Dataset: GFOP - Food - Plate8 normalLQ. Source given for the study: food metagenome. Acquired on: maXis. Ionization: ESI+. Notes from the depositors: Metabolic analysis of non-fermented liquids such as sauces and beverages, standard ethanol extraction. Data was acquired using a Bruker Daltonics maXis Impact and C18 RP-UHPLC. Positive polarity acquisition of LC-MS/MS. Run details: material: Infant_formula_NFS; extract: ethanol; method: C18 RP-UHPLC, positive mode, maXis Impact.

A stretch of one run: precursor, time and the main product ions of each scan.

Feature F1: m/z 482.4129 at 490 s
89.0606; 72
133.0856; 100
134.0944; 15
177.1149; 41
195.1228; 15
283.1792; 92
337.2075; 15
365.1090; 27

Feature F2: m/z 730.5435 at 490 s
89.0611; 5
133.0879; 11
177.1132; 9
184.0744; 7
255.2347; 100
256.2384; 13
377.2725; 53
378.2731; 9
730.5410; 5

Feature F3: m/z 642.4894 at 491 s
133.0868; 5
255.2354; 100
256.2387; 18

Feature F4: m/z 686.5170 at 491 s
89.0602; 8
133.0865; 13
177.1147; 6
184.0749; 6
255.2341; 100
256.2379; 22
283.2659; 6
309.2772; 4
317.1813; 4

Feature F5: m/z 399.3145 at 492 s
175.0198; 25
176.0183; 4
184.0752; 5
193.0281; 8
231.0796; 15
232.0851; 3
399.3151; 100

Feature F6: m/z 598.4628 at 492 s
255.2358; 100
256.2391; 18

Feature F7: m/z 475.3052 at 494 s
251.0504; 93
252.0535; 11
307.1141; 100
308.1172; 18
363.1781; 92
364.1808; 22
419.2399; 10

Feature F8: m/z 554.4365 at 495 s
255.2361; 100
256.2396; 19

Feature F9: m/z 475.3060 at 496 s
251.0509; 99
252.0539; 12
307.1140; 100
308.1181; 21
363.1785; 91
364.1815; 26
419.2408; 8
472.3375; 7

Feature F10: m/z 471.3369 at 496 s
251.0505; 91
252.0550; 5
307.1141; 100
308.1162; 10
363.1790; 95
364.1848; 5
419.2404; 8
471.3379; 50

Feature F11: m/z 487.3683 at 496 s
251.0506; 6
307.1153; 12
363.1776; 16
419.2373; 3
485.1203; 4
487.3687; 100

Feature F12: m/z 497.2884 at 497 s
364.1857; 3
365.1781; 3
441.2228; 21
442.2286; 7
497.2891; 100

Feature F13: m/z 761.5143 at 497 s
89.0628; 1
133.0871; 2
184.0753; 4
281.2514; 4
282.2564; 5
283.2602; 2
309.2823; 2
365.1151; 1
758.5649; 1
761.5157; 100

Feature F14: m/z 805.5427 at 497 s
89.0618; 1
133.0864; 2
177.1133; 1
184.0771; 15
281.2523; 9
282.2550; 7
283.2564; 2
309.2849; 3
310.2910; 1
365.1043; 1
802.5996; 1
803.5120; 1
805.5429; 100

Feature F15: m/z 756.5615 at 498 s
133.0876; 8
177.1151; 5
281.2526; 100
282.2561; 21
756.5607; 6

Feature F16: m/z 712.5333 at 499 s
133.0879; 7
281.2522; 100
282.2562; 20
367.2519; 18
712.5337; 4

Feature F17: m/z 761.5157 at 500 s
89.0608; 2
133.0881; 3
177.1163; 2
184.0762; 22
185.0763; 2
279.0431; 1
281.2514; 6
282.2548; 7
283.2589; 2
309.2842; 4
321.0502; 1
365.1130; 3
401.2293; 1
423.0658; 1
437.0589; 1
758.5747; 1
761.5157; 100

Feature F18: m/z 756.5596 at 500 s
89.0611; 6
133.0877; 8
177.1143; 5
184.0764; 24
281.2516; 100
282.2556; 20
756.5572; 4

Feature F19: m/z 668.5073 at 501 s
133.0876; 5
281.2523; 100
282.2560; 22

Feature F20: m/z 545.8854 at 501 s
89.0606; 57
102.0698; 23
133.0864; 100
134.0936; 12
144.0800; 17
166.0959; 38
177.1140; 45
188.1039; 19
197.2307; 18
210.1198; 11
307.2650; 11
333.1905; 20
334.1945; 13
375.2068; 10
377.2130; 17

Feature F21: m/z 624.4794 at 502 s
281.2523; 65
282.2562; 13
540.0160; 9
622.0403; 100

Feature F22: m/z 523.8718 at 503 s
89.0614; 40
124.0811; 24
133.0873; 100
144.0767; 25
177.1146; 61
178.1196; 12
221.1409; 21
281.2515; 16
282.2529; 14
289.1712; 20
307.2625; 14
333.1952; 14
521.3575; 16
522.3579; 15

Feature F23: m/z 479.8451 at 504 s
80.0548; 14
87.0451; 20
89.0609; 72
97.1036; 12
102.0691; 15
107.0720; 12
133.0872; 100
144.0791; 45
155.0993; 12
177.1149; 69
202.1096; 14
221.1457; 15
282.2488; 14
289.1652; 14
333.1995; 23
365.1094; 40
377.2199; 45
419.2457; 12
421.2624; 15

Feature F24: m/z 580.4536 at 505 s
133.0887; 5
281.2523; 100
282.2556; 19
283.2654; 13
578.0255; 18
578.3617; 14
578.6957; 8

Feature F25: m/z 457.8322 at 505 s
89.0623; 68
133.0879; 100
144.0795; 44
177.1132; 31
221.1430; 17
289.1663; 16
305.0876; 17
333.1924; 31
375.2059; 18
377.2218; 62
378.2238; 21
421.2502; 17
437.2458; 22
455.3306; 58

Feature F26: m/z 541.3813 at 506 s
89.0643; 2
283.2699; 12
284.2700; 2
538.3461; 4
539.3727; 2
541.3809; 100

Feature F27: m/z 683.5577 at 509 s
89.0610; 4
109.1020; 11
133.0875; 5
184.0769; 5
242.1428; 5
269.2520; 13
270.2536; 5
353.2733; 100
354.2766; 22
495.4153; 48
496.4159; 26
497.4184; 6
681.4535; 5

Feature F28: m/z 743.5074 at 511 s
133.0888; 1
307.2693; 3
308.2723; 4
309.2747; 2
743.5072; 100

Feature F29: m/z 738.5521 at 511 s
133.0880; 8
307.2695; 100
308.2724; 21
379.2900; 20
380.2931; 6
738.5511; 4

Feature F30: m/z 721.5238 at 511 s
89.0624; 5
133.0876; 10
184.0764; 4
283.2699; 5
307.2694; 100
308.2733; 19
365.1134; 14
721.5224; 83

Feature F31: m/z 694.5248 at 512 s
133.0883; 7
307.2697; 100
308.2726; 21

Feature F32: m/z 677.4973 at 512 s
133.0878; 6
283.2689; 5
307.2696; 100
308.2731; 25
677.4962; 85

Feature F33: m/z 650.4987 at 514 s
133.0882; 6
307.2697; 100
308.2726; 23

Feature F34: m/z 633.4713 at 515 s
89.0610; 5
133.0883; 11
184.0764; 49
283.2710; 13
307.2693; 100
308.2734; 25
495.4128; 19
496.4197; 4
631.4139; 5
631.4540; 6
633.4694; 75

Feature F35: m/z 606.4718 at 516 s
133.0896; 6
184.0780; 20
283.2679; 7
307.2700; 100
308.2735; 21
309.2794; 4
602.8868; 5
603.3843; 5

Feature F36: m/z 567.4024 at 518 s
89.0629; 3
109.1038; 3
123.1178; 3
133.0898; 3
155.1054; 3
229.1486; 2
282.2800; 2
283.2708; 23
284.2736; 7
309.2859; 2
310.3066; 2
311.3044; 7
368.3650; 14
369.3641; 3
467.3840; 6
468.3972; 3
565.3735; 2
567.4024; 100

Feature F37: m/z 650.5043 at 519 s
133.0914; 8
184.0792; 4
307.2726; 100
308.2768; 20
309.2825; 8
646.9132; 24
647.4138; 27
647.9128; 11

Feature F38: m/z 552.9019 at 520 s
85.1067; 10
89.0628; 58
102.0705; 13
117.0952; 14
124.0841; 9
133.0904; 100
144.0794; 47
166.0950; 22
177.1178; 59
178.1196; 8
188.1106; 15
210.1200; 15
221.1408; 10
265.1740; 8
289.1656; 12
309.1967; 9
333.1989; 32
377.2241; 31
507.3036; 8
525.3107; 8
551.3784; 8

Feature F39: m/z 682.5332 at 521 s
89.0619; 5
133.0887; 9
147.1049; 4
184.0781; 41
185.0821; 7
295.2708; 100
296.2750; 21
309.2866; 4
339.3001; 4
678.9375; 4
679.4399; 8
679.4907; 12
680.4492; 4

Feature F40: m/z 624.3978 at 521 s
295.2726; 6
309.2888; 5
540.0228; 10
622.0485; 100
624.3957; 10

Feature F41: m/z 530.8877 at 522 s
73.0313; 10
85.1062; 16
89.0626; 84
102.0706; 10
119.0882; 64
120.0918; 14
124.0839; 13
133.0684; 18
133.0900; 100
144.0822; 53
155.1017; 16
166.0987; 21
177.1181; 49
188.1056; 12
221.1464; 18
289.1720; 12
295.2684; 20
333.1942; 22
377.2319; 25
421.2509; 10
525.3135; 18
526.3162; 10

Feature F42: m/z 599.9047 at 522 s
89.0632; 7
133.0906; 5
309.2888; 100
310.2922; 21

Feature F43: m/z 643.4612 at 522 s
89.0624; 9
117.0959; 4
133.0896; 9
144.0813; 6
147.1053; 3
166.0952; 3
177.1167; 3
184.0798; 9
188.1106; 3
259.0463; 4
295.2755; 3
296.2744; 4
309.2884; 49
310.2907; 12
311.3050; 5
312.3040; 3
580.3684; 2
643.4594; 100

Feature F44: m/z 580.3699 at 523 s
109.1047; 2
133.0914; 2
265.2593; 2
295.2729; 17
296.2756; 4
309.2885; 39
310.2920; 11
435.2363; 2
580.3691; 100

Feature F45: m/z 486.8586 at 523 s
85.1037; 34
89.0625; 58
102.0699; 22
124.0826; 18
133.0904; 100
144.0810; 31
155.1040; 13
166.0967; 24
177.1180; 56
221.1439; 26
289.1765; 11
333.1990; 44
377.2243; 46
421.2443; 20
429.2971; 14
463.2789; 15
481.2795; 28

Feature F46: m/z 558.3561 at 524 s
309.2889; 37
310.2924; 10
555.4041; 80
556.4083; 30
558.3551; 100

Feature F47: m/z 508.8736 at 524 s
89.0635; 50
133.0873; 86
155.1044; 25
177.1175; 67
178.1226; 26
295.2737; 100
309.2905; 63
365.1132; 26

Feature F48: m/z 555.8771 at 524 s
133.0866; 5
265.2617; 5
309.2886; 100
310.2934; 18

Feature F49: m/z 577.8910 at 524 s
89.0634; 5
133.0892; 6
295.2710; 5
309.2879; 100
310.2938; 20

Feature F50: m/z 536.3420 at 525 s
135.1223; 2
295.2753; 3
309.2887; 54
310.2912; 13
397.3782; 3
536.3414; 100

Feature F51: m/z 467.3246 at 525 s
89.0631; 6
133.0912; 10
144.0832; 5
166.0947; 3
177.1171; 8
221.1431; 3
333.2057; 3
377.2224; 3
421.2564; 3
437.2439; 3
464.3170; 5
467.3260; 100

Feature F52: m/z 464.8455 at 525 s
89.0632; 51
133.0896; 100
144.0809; 37
166.0973; 20
177.1164; 50
295.2707; 21
333.1986; 35
377.2317; 29
419.2308; 21
437.2457; 22

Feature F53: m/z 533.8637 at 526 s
121.1043; 7
133.0888; 13
184.0793; 4
309.2880; 100
310.2912; 31
365.1184; 5
397.3916; 6
435.2358; 5

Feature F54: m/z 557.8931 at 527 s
89.0625; 8
133.0901; 11
166.0958; 4
265.2614; 4
309.2882; 100
310.2925; 21

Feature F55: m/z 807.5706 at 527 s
89.0621; 1
133.0905; 1
184.0777; 4
283.2718; 6
284.2755; 5
285.2767; 1
804.6104; 1
807.5698; 100

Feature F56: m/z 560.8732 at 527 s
89.0630; 4
121.1059; 4
133.0909; 7
144.0820; 4
283.2725; 4
307.2716; 4
309.2891; 81
310.2892; 18
311.2957; 4
349.1905; 3
558.3553; 5
558.8581; 5
559.3500; 4
560.8712; 100

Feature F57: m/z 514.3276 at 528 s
89.0632; 7
133.0893; 7
135.1179; 5
309.2881; 100
310.2918; 22
514.3296; 4

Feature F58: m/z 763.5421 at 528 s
133.0884; 1
144.0790; 1
184.0783; 6
185.0819; 1
186.0819; 1
283.2718; 4
284.2759; 5
285.2787; 2
311.3021; 2
312.3067; 1
365.1144; 1
760.5983; 1
763.5419; 100

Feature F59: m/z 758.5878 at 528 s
89.0621; 4
133.0896; 9
177.1163; 4
184.0784; 89
185.0813; 4
283.2715; 100
284.2751; 20
758.5897; 14

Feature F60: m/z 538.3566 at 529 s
89.0635; 3
95.0875; 2
121.1060; 2
133.0880; 4
174.0853; 2
195.0955; 5
283.2680; 3
309.2882; 49
310.2921; 15
311.2988; 3
349.1971; 3
365.1152; 3
393.2213; 2
437.2552; 2
525.3083; 2
536.3466; 4
536.8345; 3
538.3552; 100
